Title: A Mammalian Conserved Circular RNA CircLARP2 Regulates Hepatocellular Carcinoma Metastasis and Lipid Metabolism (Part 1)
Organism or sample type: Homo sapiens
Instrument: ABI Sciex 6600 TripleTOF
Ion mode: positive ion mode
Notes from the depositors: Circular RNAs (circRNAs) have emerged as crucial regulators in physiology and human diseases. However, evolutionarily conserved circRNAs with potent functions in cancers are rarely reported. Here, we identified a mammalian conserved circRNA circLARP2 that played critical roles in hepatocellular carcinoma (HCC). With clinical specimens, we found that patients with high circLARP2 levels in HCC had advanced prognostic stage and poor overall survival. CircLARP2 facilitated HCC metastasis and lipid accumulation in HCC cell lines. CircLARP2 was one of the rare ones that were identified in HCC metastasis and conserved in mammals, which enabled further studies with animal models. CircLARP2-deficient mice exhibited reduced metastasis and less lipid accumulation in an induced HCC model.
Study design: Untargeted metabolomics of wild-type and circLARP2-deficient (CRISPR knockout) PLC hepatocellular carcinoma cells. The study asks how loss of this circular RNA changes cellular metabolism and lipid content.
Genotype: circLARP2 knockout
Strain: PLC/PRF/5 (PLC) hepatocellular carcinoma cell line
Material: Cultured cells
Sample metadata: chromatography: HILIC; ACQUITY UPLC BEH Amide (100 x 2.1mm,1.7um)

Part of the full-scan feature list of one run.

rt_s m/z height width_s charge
1014 864.7995 5.3e6 5 1
1014 1602.3818 4.0e6 6 1
1014 1576.3658 2.8e6 4 1
1014 1597.4245 2.5e6 5 1
1014 618.5521 1.6e6 9 -
1015 841.6669 1.2e7 8 1
1015 803.7106 4.4e6 7 -
1015 804.7130 3.7e6 7 -
1015 1654.4129 2.2e6 6 1
1015 493.4242 2.0e6 9 -
1015 904.8301 5.9e6 8 1
1015 1628.3981 3.5e6 6 1
1015 1623.4411 2.6e6 5 1
1016 930.8454 4.9e6 10 1
1016 1351.3712 4.5e6 5 1
1016 617.5493 4.2e6 9 -
1016 1470.0401 3.1e6 9 -
1016 1350.3717 2.8e6 5 -
1016 1487.0657 2.5e6 8 1
1016 917.8329 2.2e6 21 -
1017 867.6830 9.8e6 7 1
1017 829.7266 4.2e6 9 1
1017 615.5336 2.0e6 7 1
1017 1681.4317 1.7e6 3 -
1017 762.5905 1.6e6 16 -
1018 893.6985 4.0e6 5 -
1018 959.7442 2.2e6 3 1
1019 877.7238 1.9e7 9 1
1019 954.7924 9.9e6 5 1
1019 982.8199 4.9e6 5 1
1019 609.5231 3.4e6 6 1
1019 960.7999 1.7e6 3 1
1020 746.8453 3.0e6 4 1
1020 697.5177 2.1e6 4 1
1020 1427.9897 9.8e6 11 1
1020 884.7683 8.3e6 11 1
1020 956.8613 2.6e6 7 -
1020 894.7010 2.3e6 10 1
1020 672.5055 2.2e6 4 -
1020 929.7776 2.0e6 3 -
1021 671.5023 2.8e6 6 -
1022 1449.0499 2.2e7 8 1
1022 1423.0350 2.0e7 8 1
1022 520.5079 1.3e7 6 1
1022 1454.0042 9.0e6 10 1
1022 855.7424 5.5e6 8 1
1022 264.2681 4.3e6 4 -
1022 631.5647 4.0e6 9 -
1022 548.5388 1.9e6 7 -
1022 599.5022 1.3e7 7 1
1022 1480.0206 1.2e7 10 1
1022 910.7844 1.0e7 9 1
1022 1411.2005 5.9e6 5 1
1022 546.5235 4.8e6 5 1
1022 697.5907 4.5e6 6 1
1022 338.3410 3.5e6 132 -
1022 1503.0969 3.5e6 10 1
1022 743.6525 2.8e6 6 -
1022 992.8605 2.5e6 4 -
1022 287.2726 2.3e6 6 -
1022 788.6837 2.2e6 9 1
1022 942.8458 2.1e6 13 -
1022 806.7944 2.0e6 6 1
1022 229.1946 1.9e6 4 -
1023 931.7491 1.6e7 5 1
1023 927.7399 1.6e7 5 1
1023 649.5173 1.3e7 5 1
1023 953.7560 9.8e6 5 1
1023 623.5017 7.9e6 5 1
1023 905.7571 7.6e6 6 1
1023 257.2257 3.2e6 4 -
1023 735.5463 3.1e6 6 -
1023 243.2102 3.0e6 7 -
1023 664.4558 2.4e6 49 -
1023 259.2416 2.3e6 5 -
1023 969.7274 1.9e6 7 -
1024 901.7268 4.8e6 5 1
1024 943.7125 3.5e6 4 1
1024 742.6488 3.4e6 6 -
1024 1484.0518 2.9e6 8 1
1024 507.4762 2.1e6 6 -
1024 1502.0903 1.6e6 11 -
1025 1025.8965 2.6e7 7 1
1025 509.4556 1.7e7 7 1
1025 537.4874 1.5e7 7 1
1025 981.8072 2.1e6 7 -
1025 723.5337 2.1e6 4 1
1026 813.6924 1.9e7 7 1
1026 621.4864 1.9e7 6 1
1026 878.7617 1.5e7 5 1
1026 595.4707 8.5e6 4 1
1026 918.8463 5.7e6 5 1
1026 975.8177 5.3e6 14 -
1026 852.7448 5.2e6 4 1
1026 787.6761 3.4e6 8 -
1026 892.8277 3.1e6 6 -
1026 817.7257 1.7e6 4 1
1026 906.7896 6.7e6 12 -
1026 591.5333 6.6e6 12 -
1026 904.7753 6.4e6 7 1
1026 883.7132 3.5e6 6 1
1026 829.6670 2.6e6 7 1
1027 855.6822 5.5e6 6 1
1027 957.8087 3.0e6 4 -
1027 1501.9991 2.0e6 12 -
1027 882.7620 1.9e6 11 -
1027 653.5475 1.7e6 11 -
1027 843.7413 1.6e6 5 -
1028 974.8152 6.7e6 15 -
1028 937.8031 5.9e6 15 -
1028 881.6996 4.5e6 6 1
1028 1420.0191 3.9e6 7 -
1028 964.8287 3.2e6 13 1
1028 1073.8934 2.9e6 8 1
1028 1424.3880 2.4e6 4 1
1028 865.7238 2.4e7 8 1
1028 647.5023 7.3e6 6 1
1028 930.7924 4.1e6 3 1
1028 592.5369 3.0e6 10 -
1028 909.7286 2.5e6 6 1
1028 935.7457 2.0e6 5 1
1028 664.6011 1.9e6 7 -
1028 1464.0700 1.8e6 9 -
1029 932.8055 3.3e6 9 -
1030 1002.8435 2.8e6 18 -
1030 914.8149 2.2e7 6 1
1030 978.8441 2.0e7 9 1
1030 891.7390 9.7e6 6 1
1030 587.5022 8.1e6 6 1
1030 383.3300 6.6e6 5 1
1030 669.5568 6.6e6 6 1
1030 651.5333 5.7e6 10 1
1030 958.8195 2.6e6 11 1
1030 217.1065 2.2e6 47 -
1030 630.6167 2.0e6 6 -
1030 618.5521 1.6e6 11 -
1031 903.7404 2.2e7 6 1
1031 929.7552 2.1e7 4 1
1031 625.5179 1.0e7 5 1
1031 955.7711 8.1e6 5 1
1031 695.5725 7.6e6 4 1
1031 907.7798 6.4e6 6 -
1031 919.7136 4.2e6 5 1
1031 945.7289 4.1e6 5 1
1031 615.5341 2.8e6 7 -
1031 1010.8511 2.0e6 4 1
1031 934.8220 1.7e6 3 -
1031 911.7421 1.7e6 4 -
1032 880.7764 1.5e7 4 1
1032 908.8063 8.3e6 4 1
1032 885.7286 6.7e6 4 -
1032 940.8302 4.9e6 6 1
1032 982.8220 4.5e6 4 1
1032 509.4919 4.3e6 4 1
1032 1004.8605 3.5e6 5 -
1032 859.7136 3.4e6 3 -
1032 1472.0532 2.3e6 6 -
1032 837.7294 2.2e6 4 -
1032 917.7546 1.9e6 4 -
1032 966.8433 1.8e6 5 -
1033 912.7991 1.6e7 14 1
1033 1065.9288 1.5e7 5 1
1033 936.7990 9.1e6 15 -
1033 535.5074 8.7e6 5 1
1033 962.8147 7.4e6 4 1
1033 690.6171 5.6e6 4 -
1033 609.5233 4.3e6 6 1
1033 863.7456 2.7e6 3 -
1033 806.7946 1.9e6 2 -
1033 869.6978 1.5e7 10 1
1033 843.6826 6.6e6 9 -
1033 597.4867 4.4e6 10 -
1033 279.2313 2.2e6 9 -
1034 932.8606 1.7e7 8 1
1034 919.8473 9.7e6 14 -
1034 801.6933 6.9e6 6 1
1034 1658.4456 6.4e6 8 -
1034 1039.9129 6.4e6 5 1
1034 495.4398 5.6e6 8 -
1034 561.5232 3.6e6 5 -
1035 1684.4585 7.2e6 8 1
1035 805.7250 5.8e6 4 -
1035 1632.4291 5.6e6 5 1
1036 906.8418 1.1e7 8 1
1036 1627.4731 6.4e6 6 1
1036 631.5640 5.6e6 13 -
1036 831.7421 1.5e7 6 1
1036 1679.5048 1.2e7 6 1
1036 1653.4894 1.2e7 6 1
1036 521.4555 1.1e7 15 -
1036 1705.5222 8.5e6 6 1
1036 1731.5367 4.1e6 6 -
1036 1687.4714 2.5e6 6 -
1037 1659.4491 8.5e6 7 1
1037 1711.4770 7.3e6 8 -
1037 217.8302 3.2e6 8 -
1038 857.7571 1.5e7 8 1
1038 958.8761 1.0e7 11 1
1038 1710.4748 3.8e6 10 -
1038 311.2569 2.4e6 12 -
1039 945.8658 5.6e6 13 -
1039 522.4590 4.5e6 16 -
1040 547.4710 1.2e7 15 1
1040 1736.4911 3.7e6 4 -
1040 1712.4813 3.4e6 10 -
1040 971.8810 2.7e6 4 -
1040 906.7543 2.6e7 5 1
1040 895.7128 1.1e7 9 1
1040 938.8154 9.0e6 10 -
1040 984.8931 4.2e6 5 1
1040 256.2628 2.6e6 5 -
1040 611.5373 2.4e6 4 -
1040 217.1064 2.1e6 4 -
1040 251.1999 2.0e6 4 -
1041 957.8606 2.4e6 7 -
1041 1434.0342 2.3e6 5 -
1042 910.8426 4.5e6 3 1
1042 856.7735 4.0e6 12 -
1042 804.7417 3.1e6 4 -
1042 938.8677 2.7e6 3 -
1042 630.6157 2.1e6 5 -
1042 742.6480 2.4e7 6 1
1042 627.5332 2.2e7 7 1
1042 629.5486 1.1e7 8 1
1042 921.7295 6.8e6 6 1
1042 939.8178 6.0e6 14 -
1042 964.8306 5.9e6 8 -
1042 884.7769 5.2e6 9 -
1042 955.7698 4.7e6 4 1
1042 984.8359 3.1e6 5 -
1042 1105.9588 3.0e6 5 -
1042 1101.9248 2.8e6 3 -
1042 981.7869 2.8e6 3 -
1043 931.7702 2.1e7 5 1
1043 955.8476 1.8e7 11 -
1043 747.6035 1.5e7 3 1
1043 573.4866 7.2e6 14 -
1043 965.8349 6.1e6 10 -
1043 857.6978 4.0e6 9 -
1043 938.7640 3.8e6 6 -
1043 990.8450 3.3e6 9 1
1043 1002.8467 3.1e6 11 1
1043 830.7575 3.1e6 6 -
1043 655.5630 2.6e6 5 -
1043 1430.0071 2.5e6 5 1
1043 683.5710 2.2e6 6 -
1043 609.5228 2.2e6 4 -
1043 1447.0313 1.9e6 4 -
1044 883.7156 8.4e6 7 1
1044 721.5882 8.2e6 4 1
1044 834.7874 6.8e6 9 1
1044 785.6979 4.8e6 6 1
1044 812.7179 3.1e6 8 -
1044 929.7541 2.2e6 3 -
1045 716.6314 8.8e6 5 1
1045 946.8770 7.1e6 5 -
1045 754.7262 5.4e6 4 -
1045 763.7149 4.0e6 3 -
1045 637.5530 2.7e6 9 -
1045 819.7395 2.0e6 5 -
1045 509.4919 2.6e7 6 1
1045 806.7576 2.4e7 7 1
1045 617.5489 2.1e7 6 1
1045 780.7419 2.0e7 5 1
1045 507.4761 1.3e7 6 1
1045 911.7440 1.0e7 6 1
1045 481.4607 9.0e6 5 1
1045 815.7070 7.6e6 8 1
1045 663.4523 5.7e6 123 1
1045 885.7258 5.3e6 7 1
1045 920.8584 4.7e6 7 -
1045 937.7588 4.3e6 6 -
1045 960.8332 3.1e6 11 -
1045 621.4860 2.8e6 6 -
1045 858.7015 2.4e6 7 -
1045 936.8117 2.3e6 5 -
1046 561.5230 2.7e7 9 1
1046 1268.1246 9.4e6 6 -
1046 1266.1781 7.7e6 6 -
1046 587.5387 7.0e6 6 -
1046 845.7572 6.1e6 6 1
1046 811.7135 5.2e6 8 -
1046 871.7741 5.0e6 6 1
1046 910.7981 4.3e6 7 -
1046 909.7281 4.1e6 6 1
1046 789.7317 3.6e6 8 -
1046 786.5984 2.9e6 11 -
1046 761.5861 2.8e6 11 -
1046 820.7379 2.8e6 7 -
1046 737.6953 2.4e6 6 -
1046 653.5481 8.9e6 8 1
1046 561.4865 5.3e6 8 -
1046 533.4917 4.3e6 8 -
1046 245.2258 4.2e6 6 -
1046 574.4900 4.2e6 12 -
1046 676.5373 2.7e6 5 -
1046 240.2680 1.8e6 5 -
1047 660.5672 1.9e6 4 -
1048 991.9180 2.3e7 5 1
1048 257.2258 2.0e7 6 1
1048 215.1790 1.4e7 6 -
1048 273.2569 1.1e7 5 1
1048 1211.1385 1.0e7 5 1
1048 614.5858 9.8e6 5 1
1048 201.1633 9.2e6 6 -
1048 219.2101 8.8e6 4 -
1048 233.2258 8.2e6 6 -
1048 203.1790 7.8e6 6 1
1048 679.5647 5.6e6 7 1
1048 299.2725 5.0e6 4 -
1048 958.7863 4.7e6 5 -
1048 235.2414 3.4e6 4 -
1048 1246.1384 3.4e6 3 1
1048 248.2447 2.1e6 3 -
1048 620.5448 2.1e6 3 -
1048 217.1065 1.9e6 4 -
1048 816.7496 1.7e6 4 -
1048 243.2102 2.3e7 6 1
1048 259.2414 1.6e7 5 1
1048 287.2725 1.5e7 6 1
1048 367.3349 1.3e7 7 1
1048 229.1945 9.3e6 6 1
1048 1242.1082 9.2e6 5 1
1048 1269.1275 8.0e6 7 1
1048 247.2415 7.0e6 7 -
1048 217.1946 6.0e6 5 -
1048 313.2881 5.8e6 6 1
1048 261.2571 5.5e6 3 -
1048 285.2568 4.4e6 5 -
1048 383.3662 4.0e6 4 -
1048 1220.1256 3.6e6 4 1
1048 205.1946 2.9e6 6 -
1048 255.2101 2.9e6 5 -
1048 1216.0920 2.9e6 5 1
1048 207.2101 2.7e6 4 -
1048 381.3504 2.7e6 6 -
1048 271.2412 2.5e6 4 -
1048 221.2258 2.1e6 5 -
1048 231.2101 1.8e6 4 -
1048 301.2883 1.6e6 5 -
1049 1289.1853 2.0e7 4 1
1049 832.7736 1.4e7 8 1
1049 1017.9343 7.4e6 4 1
1049 1294.1402 5.9e6 3 1
1049 520.5076 2.8e6 12 -
1049 818.7578 2.7e6 3 -
1050 919.7688 8.9e6 4 1
1050 957.7848 7.5e6 9 -
1050 649.5892 5.1e6 4 1
1050 983.8023 4.7e6 8 1
1050 860.8029 3.8e6 7 -
1050 961.8266 3.5e6 9 -
1050 675.5332 3.3e6 7 -
1050 588.5415 2.8e6 7 -
1050 815.7462 2.4e6 7 -
1050 868.8469 2.3e6 3 -
1050 282.2785 2.2e6 12 -
1050 934.8200 2.4e7 5 1
1050 1004.8615 2.2e7 6 1
1050 692.6329 2.0e7 4 1
1050 1315.2008 1.6e7 3 1
1050 615.5336 1.4e7 7 1
1050 697.5883 1.3e7 4 1
1050 635.5385 6.3e6 4 1
1050 939.7715 3.2e6 8 -
1050 562.4891 2.9e6 3 -
1051 940.8299 2.4e7 4 1
1051 936.8347 2.4e7 3 1
1051 609.5226 2.3e7 4 1
1051 913.7592 1.9e7 3 1
1051 891.7766 1.9e7 4 1
1051 589.5537 1.0e7 4 1
1051 1067.9417 8.8e6 3 1
1051 865.7560 8.5e6 3 1
1051 887.7449 8.5e6 3 -
1051 599.5017 5.6e6 19 -
1051 968.8577 3.8e6 3 -
1051 600.5058 3.7e6 5 -
1051 896.8042 3.3e6 3 -
1051 841.7626 3.1e6 3 -
1051 559.5070 3.1e6 5 -
1051 311.2360 2.1e6 3 -
1051 651.5327 1.7e7 5 1
1051 625.5170 1.5e7 6 1
1051 897.7306 1.0e7 5 1
1051 923.7445 8.9e6 12 -
1051 966.8437 4.5e6 3 -
1051 274.2734 4.0e6 108 -
1052 972.8949 1.1e7 10 1
1052 857.7446 4.4e6 3 -
1053 960.8932 2.4e7 8 -
1053 885.7878 2.3e7 7 1
1053 946.8757 1.8e7 15 1
1053 986.9071 1.2e7 9 1
1053 1761.5816 7.7e6 8 1
1053 859.7711 2.2e7 6 1
1053 934.8733 1.1e7 9 -
1053 962.9001 6.2e6 10 -
1055 1709.5512 1.9e7 5 1
1055 1735.5651 1.6e7 7 1
